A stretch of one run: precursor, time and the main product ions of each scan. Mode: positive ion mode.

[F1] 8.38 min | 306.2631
268.2964 | 100; 288.1649 | 81; 152.0330 | 74; 232.0628 | 69; 301.0045 | 45; 260.1985 | 45; 86.9542 | 43; 246.1544 | 42; 288.1963 | 40; 93.9263 | 39
73.9751 | 38; 72.0600 | 34

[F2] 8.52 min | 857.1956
693.3044 | 100; 531.2528 | 29; 695.3206 | 25; 533.2697 | 7; 347.0931 | 6; 565.3517 | 6; 519.1645 | 5; 363.0880 | 4; 184.0713 | 3

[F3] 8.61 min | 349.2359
257.1886 | 100; 349.2377 | 89; 215.1781 | 80; 229.1937 | 50; 239.1781 | 48; 275.1990 | 31; 173.1313 | 24; 159.1162 | 18; 213.1623 | 15; 147.1158 | 15
133.1004 | 15; 121.1003 | 11; 183.1157 | 11; 331.2260 | 11; 135.1160 | 11; 145.1006 | 11; 161.1315 | 10; 197.1317 | 10; 331.1900 | 10; 171.1159 | 10
175.1471 | 10; 119.0844 | 10

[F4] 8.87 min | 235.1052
235.1049 | 100; 151.0381 | 59; 111.0529 | 22; 152.0414 | 3

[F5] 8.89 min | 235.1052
235.1047 | 100; 151.0381 | 48; 111.0528 | 18

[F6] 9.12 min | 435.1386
412.1216 | 100; 430.1323 | 65; 407.1163 | 49; 435.1388 | 17; 389.1049 | 15; 394.1091 | 9; 243.0452 | 3; 257.0620 | 3

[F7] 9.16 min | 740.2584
574.3705 | 100; 576.3824 | 58; 132.1012 | 13; 575.3728 | 10; 192.1221 | 9; 578.3915 | 9; 480.2924 | 7; 612.3450 | 6; 740.2575 | 6; 400.2307 | 6
440.2625 | 5; 104.1063 | 5; 248.1476 | 3

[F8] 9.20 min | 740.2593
574.3702 | 100; 576.3816 | 58; 575.3733 | 31; 577.3865 | 11; 400.2299 | 8; 132.1012 | 7; 578.3912 | 7; 612.3439 | 7; 480.2919 | 5; 440.2615 | 4
320.1685 | 4; 740.2551 | 4; 190.1062 | 4; 192.1226 | 4

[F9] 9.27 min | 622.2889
524.3101 | 100; 622.2804 | 36; 506.2996 | 23; 604.2747 | 11; 488.2873 | 7; 184.0722 | 6; 432.2631 | 5; 518.3802 | 5; 586.2644 | 5; 578.4023 | 5
156.1011 | 4; 481.3491 | 4; 530.2372 | 3

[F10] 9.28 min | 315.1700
315.1695 | 100; 170.0848 | 86; 154.1077 | 48; 171.0883 | 7; 153.1016 | 4; 114.9606 | 4; 186.1640 | 4; 155.1114 | 4

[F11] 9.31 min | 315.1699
315.1691 | 100; 170.0847 | 65; 154.1076 | 34; 186.1638 | 3; 153.1013 | 3; 114.9606 | 3; 283.1128 | 3

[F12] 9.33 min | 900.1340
572.3546 | 100; 574.3699 | 92; 400.2303 | 18; 736.2394 | 12; 608.3324 | 10; 576.3857 | 10; 610.3455 | 8; 494.3094 | 8; 320.1685 | 8; 190.1068 | 7
738.2550 | 7; 132.1015 | 7; 573.3636 | 6; 360.1991 | 5; 440.2600 | 5; 520.3217 | 4; 264.1436 | 3

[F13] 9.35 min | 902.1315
574.3689 | 100; 572.3550 | 95; 573.3585 | 55; 575.3730 | 47; 576.3799 | 22; 400.2307 | 15; 132.1011 | 12; 738.2461 | 11; 190.1064 | 11; 320.1686 | 10
610.3331 | 9; 494.3086 | 8; 740.2563 | 6; 577.3856 | 6; 612.3455 | 5; 739.2542 | 5; 440.2615 | 5; 401.2339 | 5; 736.2430 | 5; 264.1428 | 5
360.1997 | 5; 737.2465 | 5

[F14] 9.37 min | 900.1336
572.3540 | 100; 574.3699 | 89; 736.2398 | 13; 608.3318 | 12; 132.1010 | 10; 610.3452 | 10; 400.2304 | 10; 576.3852 | 9; 738.2554 | 8; 190.1062 | 8
494.3058 | 7; 320.1678 | 6; 573.3626 | 5; 360.2000 | 4; 248.1475 | 4; 440.2614 | 4; 192.1221 | 3; 387.2225 | 3; 264.1426 | 3; 700.2576 | 3
520.3201 | 3

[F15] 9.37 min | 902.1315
572.3548 | 100; 574.3690 | 98; 573.3583 | 72; 575.3732 | 61; 576.3801 | 20; 132.1011 | 15; 400.2304 | 13; 738.2463 | 11; 190.1062 | 11; 320.1687 | 9
610.3355 | 9; 494.3085 | 8; 577.3869 | 8; 737.2458 | 7; 360.1997 | 6; 739.2554 | 6; 736.2421 | 6; 740.2557 | 6; 401.2343 | 5; 440.2619 | 5
609.3344 | 5; 611.3478 | 5

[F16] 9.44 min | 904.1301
574.3677 | 100; 572.3546 | 63; 576.3787 | 46; 610.3300 | 10; 184.0721 | 8; 738.2470 | 8; 578.3912 | 8; 612.3425 | 7; 190.1066 | 7; 132.1011 | 7
740.2559 | 7; 320.1683 | 6; 494.3101 | 5; 400.2290 | 5; 426.2402 | 4; 264.1416 | 4; 496.3134 | 3; 440.2573 | 3; 387.2204 | 3

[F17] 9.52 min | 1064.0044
572.3541 | 100; 574.3676 | 34; 570.3381 | 31; 736.2391 | 16; 608.3283 | 14; 738.2419 | 10; 610.3317 | 9; 571.3429 | 9; 132.1010 | 8; 190.1063 | 8
400.2322 | 7; 320.1680 | 7; 573.3605 | 6; 492.2920 | 5; 494.3083 | 5; 464.2610 | 5; 734.2115 | 5; 440.2582 | 5; 606.3076 | 4; 506.3027 | 4
518.3032 | 4; 264.1423 | 3

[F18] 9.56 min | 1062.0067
572.3538 | 100; 570.3380 | 31; 574.3696 | 30; 736.2437 | 22; 608.3281 | 17; 320.1689 | 9; 400.2276 | 7; 734.2244 | 7; 606.3203 | 7; 190.1064 | 6
494.3053 | 6; 571.3427 | 6; 382.1591 | 6; 492.2908 | 5; 132.1008 | 5; 738.2426 | 5; 573.3565 | 5; 464.2576 | 5; 264.1426 | 4; 506.3026 | 4
610.3449 | 3; 440.2579 | 3

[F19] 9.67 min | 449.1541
426.1367 | 100; 421.1313 | 66; 444.1473 | 63; 449.1536 | 25; 403.1205 | 19; 408.1247 | 12; 155.0093 | 6; 383.0972 | 4; 313.2716 | 4; 321.2034 | 4
385.1078 | 3

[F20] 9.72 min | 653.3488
184.0722 | 100; 451.2300 | 77; 465.2435 | 57; 225.1071 | 35; 185.0750 | 33; 159.0626 | 17; 107.0842 | 16; 104.9573 | 14; 62.0200 | 13; 575.3089 | 13
123.1153 | 13; 458.9541 | 12; 224.2693 | 12; 571.3199 | 12; 197.2319 | 12; 543.0447 | 12; 419.4304 | 12; 380.8215 | 11; 196.8337 | 11; 252.8761 | 11
387.4137 | 11; 133.0996 | 10

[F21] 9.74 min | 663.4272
663.4259 | 100; 184.0724 | 42; 438.2870 | 1; 437.2854 | 1

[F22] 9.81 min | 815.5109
815.5077 | 100; 184.0720 | 2

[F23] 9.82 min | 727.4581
727.4564 | 100; 727.6173 | 3

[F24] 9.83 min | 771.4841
771.4821 | 100; 184.0723 | 15; 185.0753 | 1; 86.0959 | 1

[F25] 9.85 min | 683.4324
683.4297 | 100

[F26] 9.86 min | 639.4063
639.4044 | 100

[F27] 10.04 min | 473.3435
473.3415 | 100; 473.2843 | 18

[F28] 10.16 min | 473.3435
473.3387 | 100; 473.2821 | 29

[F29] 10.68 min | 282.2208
282.2200 | 100; 282.0322 | 36; 282.0994 | 8; 282.2760 | 3; 281.0415 | 1

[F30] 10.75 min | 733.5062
654.5493 | 100; 653.5466 | 96; 323.2535 | 28; 324.2570 | 8

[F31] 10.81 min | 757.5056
435.2873 | 100; 353.2823 | 46; 515.2432 | 36; 202.9609 | 27; 645.3782 | 25; 533.2536 | 25; 757.5022 | 15; 235.1288 | 14; 407.2937 | 10; 627.3669 | 8
451.2803 | 4

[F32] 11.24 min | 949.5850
405.2165 | 100; 335.1388 | 51; 265.0608 | 12; 89.0587 | 6; 475.2945 | 6; 331.3002 | 5; 189.9264 | 3; 138.1528 | 3; 913.0938 | 3; 933.9023 | 3
130.0857 | 3

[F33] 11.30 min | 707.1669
400.3089 | 100; 519.3626 | 82; 533.3813 | 76; 279.0599 | 67; 423.1979 | 55; 399.3059 | 51; 587.4077 | 40; 444.3311 | 40; 211.0935 | 38; 446.3458 | 37
356.2867 | 36; 496.3612 | 28; 197.0785 | 27; 328.0788 | 22; 227.1264 | 20; 580.3690 | 20; 468.3265 | 18; 222.0222 | 18; 295.2799 | 18; 66.9797 | 16

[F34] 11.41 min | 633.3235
475.3362 | 100; 385.2900 | 70; 513.3726 | 68; 377.1917 | 66; 465.2546 | 43; 181.0828 | 29; 453.3552 | 29; 514.3719 | 20; 461.3224 | 17; 476.3397 | 16
95.0845 | 14; 553.3608 | 13; 489.3468 | 11; 386.2922 | 11; 378.1906 | 9; 355.2074 | 9; 503.3621 | 8; 323.2532 | 8; 279.0590 | 7

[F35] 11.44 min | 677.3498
677.3478 | 100; 429.3166 | 5; 557.4017 | 4; 323.0850 | 3; 489.3481 | 2; 505.3433 | 1; 509.2796 | 1; 367.2778 | 1; 421.2125 | 1; 117.9409 | 1
341.2569 | 1; 583.4281 | 1; 630.2015 | 1; 438.6744 | 1; 85.9731 | 1; 66.8860 | 1; 124.9492 | 1; 81.0669 | 1; 88.0108 | 1

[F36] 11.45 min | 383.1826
383.1815 | 100; 142.9378 | 16; 327.0763 | 7; 160.9482 | 1; 109.1000 | 1; 303.2217 | 1; 327.1441 | 1

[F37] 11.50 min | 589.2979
589.2958 | 100; 469.3463 | 3; 509.3340 | 1; 341.2631 | 1

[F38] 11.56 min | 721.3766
397.2719 | 100; 262.2515 | 72; 263.2561 | 40; 473.3412 | 37; 601.4224 | 25; 523.4637 | 17; 254.2080 | 17; 567.8931 | 16; 554.7550 | 16; 203.1889 | 16
352.1318 | 15; 387.8442 | 15; 77.9583 | 15; 109.9653 | 15; 80.1071 | 15; 75.8885 | 13

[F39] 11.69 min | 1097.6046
560.2943 | 100; 559.2906 | 54; 561.2975 | 52

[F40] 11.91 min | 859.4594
583.2482 | 100; 603.2168 | 34; 270.9837 | 16; 321.1782 | 13; 584.2516 | 12; 329.0253 | 10; 301.2080 | 6; 604.2156 | 4; 288.9930 | 4

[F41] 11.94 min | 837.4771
611.4609 | 100; 373.2332 | 40; 353.2644 | 22; 299.1962 | 18; 313.2715 | 16; 323.0842 | 11; 367.1100 | 9; 487.3549 | 8; 443.3313 | 7; 355.2208 | 7
279.0576 | 5; 249.0031 | 5; 230.9915 | 5; 411.1375 | 4; 335.2542 | 4; 531.3811 | 4; 341.0489 | 3; 399.3048 | 3

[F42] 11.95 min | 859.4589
583.2484 | 100; 603.2172 | 34; 270.9846 | 16; 321.1776 | 13; 584.2535 | 13; 329.0253 | 11; 604.2224 | 6; 301.2093 | 6

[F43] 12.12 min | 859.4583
583.2485 | 100; 603.2166 | 52; 270.9841 | 19; 329.0247 | 14; 321.1776 | 12; 301.2088 | 6; 813.1462 | 3; 299.1060 | 3; 511.4226 | 3

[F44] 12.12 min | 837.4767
611.4606 | 100; 373.2321 | 44; 353.2640 | 29; 323.0851 | 19; 443.3325 | 18; 299.1963 | 17; 487.3599 | 15; 367.1097 | 13; 313.2719 | 10; 230.9928 | 8
279.0591 | 7; 531.3811 | 7; 335.2556 | 6; 355.2231 | 6; 411.1362 | 5; 399.3065 | 5; 341.0490 | 5; 249.0025 | 4; 499.1954 | 4; 221.8786 | 3

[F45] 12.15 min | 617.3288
617.3262 | 100; 435.2456 | 13; 497.3753 | 4; 355.2783 | 4; 385.1721 | 3; 413.1691 | 2; 175.9010 | 2; 436.2934 | 1; 317.7658 | 1; 217.2384 | 1
464.1715 | 1; 257.0178 | 1; 145.1672 | 1; 139.9593 | 1; 124.0365 | 1; 243.0889 | 1; 180.1298 | 1; 60.0106 | 1

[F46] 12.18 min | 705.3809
705.3793 | 100; 399.3065 | 11; 585.4242 | 5; 279.0588 | 3; 443.3292 | 3; 523.2963 | 3; 479.2701 | 3; 323.0830 | 3; 355.2807 | 3; 463.2938 | 2
381.2984 | 2; 579.3509 | 2; 448.3031 | 2; 654.4379 | 2; 418.3582 | 2; 473.2329 | 2; 432.1774 | 2; 169.0455 | 2; 592.8527 | 2; 311.9709 | 1
359.1007 | 1; 307.2202 | 1

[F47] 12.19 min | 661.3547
661.3470 | 100; 479.2727 | 13; 355.2795 | 11; 489.3515 | 8; 399.3079 | 7; 405.2224 | 4; 613.5073 | 4; 75.1048 | 3; 195.0990 | 3; 467.3715 | 3
297.8323 | 3; 285.8380 | 3; 541.4031 | 3; 83.9268 | 3; 473.6871 | 3; 227.1655 | 3; 211.2240 | 3; 181.9382 | 3; 125.1321 | 3; 109.8833 | 3
263.9123 | 3; 57.0796 | 2

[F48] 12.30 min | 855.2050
855.2014 | 100; 629.4142 | 48; 399.2476 | 27; 345.2011 | 13; 325.2131 | 11; 305.2126 | 9; 714.4421 | 8; 181.9346 | 6; 270.9589 | 6; 214.0995 | 6
113.9811 | 5; 162.9759 | 5; 544.0846 | 5; 164.0618 | 5; 594.3722 | 5; 83.9362 | 5; 802.5961 | 5; 236.9655 | 5; 532.3704 | 5; 663.6948 | 4
451.3333 | 4; 203.0967 | 4

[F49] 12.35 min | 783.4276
555.2179 | 100; 783.4251 | 46; 556.2208 | 21; 270.9844 | 10; 273.1788 | 9; 329.0265 | 5

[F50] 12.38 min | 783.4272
555.2175 | 100; 783.4248 | 45; 556.2208 | 23; 270.9843 | 11; 273.1785 | 9; 329.0256 | 5

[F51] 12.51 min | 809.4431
555.2173 | 100; 809.4384 | 66; 581.2325 | 55; 270.9841 | 15; 299.1938 | 11; 329.0253 | 8; 273.1778 | 7; 429.3125 | 5; 556.2132 | 5; 323.0835 | 5
473.3378 | 5; 367.1099 | 4; 517.3630 | 4; 582.2299 | 3; 288.9950 | 3; 583.4208 | 3

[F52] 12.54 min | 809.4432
555.2173 | 100; 809.4387 | 75; 581.2329 | 55; 270.9844 | 18; 556.2201 | 14; 299.1934 | 10; 329.0256 | 10; 582.2341 | 7; 273.1791 | 5; 323.0867 | 4
288.9941 | 4; 429.3163 | 4; 367.1082 | 3

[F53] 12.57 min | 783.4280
555.2176 | 100; 783.4247 | 44; 556.2207 | 27; 270.9843 | 10; 273.1785 | 9; 557.2187 | 8; 329.0259 | 5

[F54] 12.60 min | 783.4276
555.2175 | 100; 783.4248 | 44; 556.2207 | 29; 270.9843 | 11; 273.1786 | 10; 557.2181 | 8; 329.0258 | 5

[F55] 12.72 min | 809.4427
555.2168 | 100; 809.4387 | 99; 581.2324 | 65; 270.9840 | 20; 556.2213 | 16; 582.2351 | 11; 329.0252 | 9; 299.1939 | 7; 273.1777 | 7; 288.9932 | 5
323.0833 | 4; 429.3144 | 4

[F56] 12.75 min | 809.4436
809.4397 | 100; 555.2180 | 94; 581.2338 | 63; 270.9844 | 19; 329.0268 | 9; 299.1924 | 8; 556.2184 | 7; 273.1790 | 6; 582.2365 | 5; 288.9948 | 4
323.0811 | 4; 429.3129 | 3; 473.3382 | 3; 453.2754 | 3; 230.9922 | 3

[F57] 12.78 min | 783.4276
555.2173 | 100; 783.4246 | 45; 556.2206 | 23; 270.9842 | 11; 273.1785 | 9; 329.0255 | 5

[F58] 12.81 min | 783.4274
555.2169 | 100; 783.4240 | 45; 556.2204 | 22; 270.9839 | 10; 273.1782 | 9; 329.0251 | 5

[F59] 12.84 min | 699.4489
699.4464 | 100; 698.9846 | 3; 698.4829 | 2

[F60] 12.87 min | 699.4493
699.4471 | 100; 699.5988 | 3; 699.5523 | 3; 698.9843 | 2; 698.4810 | 2

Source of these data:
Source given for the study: environmental samples
Mass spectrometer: LTQ Orbitrap Elite
Sample: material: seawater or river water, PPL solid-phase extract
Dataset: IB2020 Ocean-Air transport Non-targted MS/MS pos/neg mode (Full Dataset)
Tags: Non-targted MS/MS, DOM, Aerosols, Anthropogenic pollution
